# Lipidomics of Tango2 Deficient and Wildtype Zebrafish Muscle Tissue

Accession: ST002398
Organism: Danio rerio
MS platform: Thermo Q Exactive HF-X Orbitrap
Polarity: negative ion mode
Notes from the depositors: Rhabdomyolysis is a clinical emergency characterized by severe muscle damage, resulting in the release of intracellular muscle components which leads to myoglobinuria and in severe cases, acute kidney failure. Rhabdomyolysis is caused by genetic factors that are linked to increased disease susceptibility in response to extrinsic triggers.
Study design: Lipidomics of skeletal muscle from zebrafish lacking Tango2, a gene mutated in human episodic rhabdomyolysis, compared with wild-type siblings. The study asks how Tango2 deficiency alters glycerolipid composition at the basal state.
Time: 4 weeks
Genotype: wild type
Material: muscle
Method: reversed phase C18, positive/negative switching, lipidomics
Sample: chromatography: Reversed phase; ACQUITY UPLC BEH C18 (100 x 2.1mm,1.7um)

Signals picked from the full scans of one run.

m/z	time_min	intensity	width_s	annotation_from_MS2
633.6211	11.24	6.6e6	8
750.5468	11.26	3.6e7	7	C43H78NO7P [M-H]-
730.5420	11.26	1.8e7	8	PE 35:1, C40H78NO8P [M-H]-
888.6268	11.26	5.8e6	7
764.5615	11.26	3.4e6	7	C44H80NO7P [M-H]-
1261.8178	11.26	1.7e6	7
700.5310	11.28	1.5e7	7	C39H76NO7P [M-H]-
1295.8250	11.28	2.4e6	7
862.6110	11.30	5.5e6	7
663.6320	11.30	2.8e6	7
672.5631	11.30	2.4e6	7
1151.7830	11.33	1.8e6	7
1235.8030	11.33	1.8e6	7
858.6259	11.37	1.4e7	15	PC 38:2, C46H88NO8P [M+HCOO]-
794.5733	11.37	9.2e6	7
818.5719	11.37	8.6e6	7
798.6048	11.37	7.2e6	15
788.5641	11.37	3.8e6	13
806.5946	11.39	5.7e7	7
746.5729	11.39	2.7e7	7
1594.2034	11.39	5.4e6	7
782.5730	11.39	3.8e6	15
756.5576	11.39	3.6e6	16	PE 37:2, C42H80NO8P [M-H]-
832.6103	11.41	2.0e8	8
772.5886	11.41	1.0e8	8	C43H84NO8P [M-H]-
1620.2195	11.41	1.0e7	7
822.5807	11.41	6.0e6	8
726.5467	11.41	5.6e6	15	C41H78NO7P [M-H]-
900.5969	11.41	3.0e6	8
769.6254	11.44	6.7e6	8
829.6471	11.44	5.8e6	8	SM 40:2;O2, C45H89N2O6P [M+HCOO]-
849.6003	11.44	4.2e6	8
802.5779	11.44	1.8e6	7
1036.7043	11.46	3.4e6	7
884.6384	11.46	3.3e6	11
860.6340	11.46	2.9e6	13
838.6019	11.46	2.1e6	5
1600.1937	11.46	2.0e6	7
812.5838	11.50	5.2e7	7
776.5625	11.50	2.8e7	7
855.6624	11.50	1.2e7	7	SM 42:3;O2, C47H91N2O6P [M+HCOO]-
795.6410	11.50	1.0e7	7
803.6320	11.50	9.3e6	5	SM 38:1;O2, C43H87N2O6P [M+HCOO]-
743.6095	11.50	8.2e6	8
610.5432	11.50	8.1e6	7
564.5376	11.50	6.4e6	7
920.6406	11.50	2.9e6	7
600.5148	11.50	2.1e6	7
880.5702	11.50	1.6e6	7
892.6198	11.53	2.2e6	7
802.6441	11.55	7.2e6	8
838.6216	11.55	1.8e6	5
1062.7205	11.57	4.6e7	7	C63H101NO10P-
1002.6989	11.57	1.2e7	7
770.5732	11.57	6.3e6	15	PE 38:2, C43H82NO8P [M-H]-
1052.6910	11.57	2.2e6	7
1130.7084	11.57	1.7e6	5
718.5415	11.59	5.9e6	8	PE 34:0, C39H78NO8P [M-H]-
794.5734	11.59	4.6e6	7	PE 40:4, C45H82NO8P [M-H]-
760.5882	11.59	2.6e6	8	C42H84NO8P [M-H]-
821.6151	11.59	2.4e6	14
1762.2768	11.59	1.7e6	5
744.5574	11.61	9.9e7	7
812.5453	11.61	4.0e6	8
876.6257	11.61	2.5e6	7
1490.1215	11.61	2.0e6	5
807.6454	11.64	1.6e6	7
714.5464	11.66	3.8e6	20	C40H78NO7P [M-H]-
771.5769	11.66	3.2e6	15
849.6739	11.66	2.5e6	7
789.6517	11.66	2.2e6	8
867.6624	11.66	1.9e6	7
609.5593	11.71	6.3e6	10
802.5786	11.71	3.2e6	7
875.6886	11.71	2.1e6	7
1117.7759	11.71	2.0e6	7
815.6679	11.71	1.9e6	7
778.5786	11.73	8.4e6	8
846.6267	11.73	6.6e6	11
820.6121	11.73	5.4e6	14	PC 35:0, C43H86NO8P [M+HCOO]-
786.6045	11.73	3.7e6	8
841.6461	11.73	1.6e6	7
816.6601	11.75	2.2e7	8
852.6364	11.75	7.4e6	7
862.6671	11.75	3.7e6	7
879.6546	11.75	2.0e6	14
843.6639	11.77	3.8e6	10
783.6411	11.77	3.5e6	7
906.6371	11.82	5.7e6	7
842.6769	11.82	3.9e6	7
826.6008	11.82	2.0e6	7
780.5913	11.82	1.9e6	12
796.5891	11.84	1.7e7	7	C45H84NO8P [M-H]-
757.6252	11.84	1.5e7	7
817.6482	11.84	1.5e7	5	SM 39:1;O2, C44H89N2O6P [M+HCOO]-
916.6579	11.84	3.1e6	5
872.6420	11.84	2.0e6	7
829.6841	11.89	1.6e6	8
890.6423	11.91	9.6e6	5
889.7060	11.91	1.8e6	8
675.6682	11.93	7.4e6	8
758.5729	11.93	3.7e6	10	PE 37:1, C42H82NO8P [M-H]-
728.5626	11.95	1.6e7	7
705.6789	11.95	4.0e6	7
702.5470	11.95	3.3e6	7	C39H78NO7P [M-H]-
863.6918	11.95	2.7e6	5
800.6627	11.95	1.6e6	19
803.6684	11.98	2.6e6	7
892.6688	11.98	2.0e6	5
886.6574	12.00	6.6e6	8
856.6934	12.00	4.1e6	7
826.6356	12.00	2.6e6	8
754.5793	12.00	1.6e6	10
860.6422	12.05	1.4e7	10	PC 38:1, C46H90NO8P [M+HCOO]-
1064.7365	12.05	8.7e6	7
834.6265	12.05	8.3e6	7	PC 36:0, C44H88NO8P [M+HCOO]-
866.6522	12.05	8.0e6	7
800.6206	12.05	7.3e6	8
1004.7148	12.05	3.3e6	5
774.6047	12.05	3.2e6	7
893.6709	12.05	2.4e6	8
830.6760	12.07	2.9e7	7
876.6800	12.07	5.7e6	8
847.6495	12.07	2.5e6	8
857.6784	12.09	4.2e7	7	SM 42:2;O2, C47H93N2O6P [M+HCOO]-
797.6570	12.09	3.9e7	7
824.6662	12.09	4.0e6	7
912.6735	12.09	3.8e6	8
874.6689	12.09	2.5e6	8
925.6657	12.09	1.8e6	8
852.6536	12.09	1.6e6	10
1011.8755	12.09	1.6e6	8
624.5957	12.11	2.1e6	15
654.6057	12.11	1.9e6	7
618.5853	12.11	1.6e6	8
1090.7508	12.14	2.8e6	7	C65H105NO10P-
831.6624	12.16	3.3e7	5
771.6410	12.16	3.3e7	7
821.6334	12.16	2.1e6	8
716.5624	12.16	1.8e6	7	C40H80NO7P [M-H]-
690.6077	12.18	2.9e6	7
644.6008	12.18	2.5e6	7	C42H78NO3-
638.5745	12.18	2.3e6	7
592.5693	12.18	2.3e6	7
798.6050	12.18	2.2e6	8
772.5887	12.20	6.2e6	9
808.6701	12.22	3.9e6	7
854.6762	12.22	3.0e6	7
844.6505	12.22	2.6e6	11
871.6946	12.27	4.2e6	12	SM 43:2;O2, C48H95N2O6P [M+HCOO]-
811.6728	12.27	3.5e6	12
877.7064	12.27	1.8e6	7
817.6843	12.27	1.8e6	7
638.6116	12.29	4.9e6	7
782.6545	12.29	4.2e6	7
828.6597	12.29	3.3e6	5
818.6320	12.29	2.3e6	7
684.6173	12.29	2.1e6	7	C41H82NO6-
812.6662	12.32	6.5e6	14
799.6728	12.32	1.9e6	7
859.6979	12.32	1.8e6	7
848.6423	12.34	5.6e6	7
874.6574	12.34	2.6e6	12
664.6270	12.34	2.3e6	7	C42H82NO4-
788.6197	12.34	1.8e6	7
844.6914	12.36	2.2e7	7
880.6678	12.36	8.0e6	7
890.6968	12.36	4.3e6	7
907.6872	12.36	2.4e6	7
944.6894	12.36	2.1e6	7
934.6685	12.36	1.8e6	7
637.5907	12.38	3.1e6	8
833.6780	12.38	1.7e6	7	SM 40:0;O2, C45H93N2O6P [M+HCOO]-
773.6572	12.38	1.6e6	8
800.6674	12.41	2.2e6	12
918.6742	12.43	3.9e6	7
668.6218	12.43	2.7e6	7	C41H82NO5-
845.6784	12.45	1.8e7	5	SM 41:1;O2, C46H93N2O6P [M+HCOO]-
785.6568	12.45	1.8e7	7
652.5909	12.47	3.2e6	7
606.5852	12.47	2.4e6	7	C39H77NO3 [M-H]-
678.6424	12.52	2.7e6	8
717.7151	12.54	5.2e6	7
747.7265	12.54	2.7e6	7
756.5939	12.54	1.6e6	8
914.6889	12.57	1.0e7	7
854.6673	12.57	4.4e6	7
652.6271	12.59	7.0e6	7
698.6323	12.59	2.8e6	7
796.6703	12.59	2.6e6	7
688.6040	12.59	2.0e6	7
842.6758	12.59	1.8e6	7
1092.7669	12.59	1.7e6	5
888.6731	12.61	9.9e6	7
862.6594	12.61	4.9e6	12
828.6520	12.61	4.5e6	7
802.6370	12.61	1.7e6	7
858.7073	12.63	1.6e7	5
894.6835	12.63	5.8e6	5
904.7114	12.63	2.8e6	8
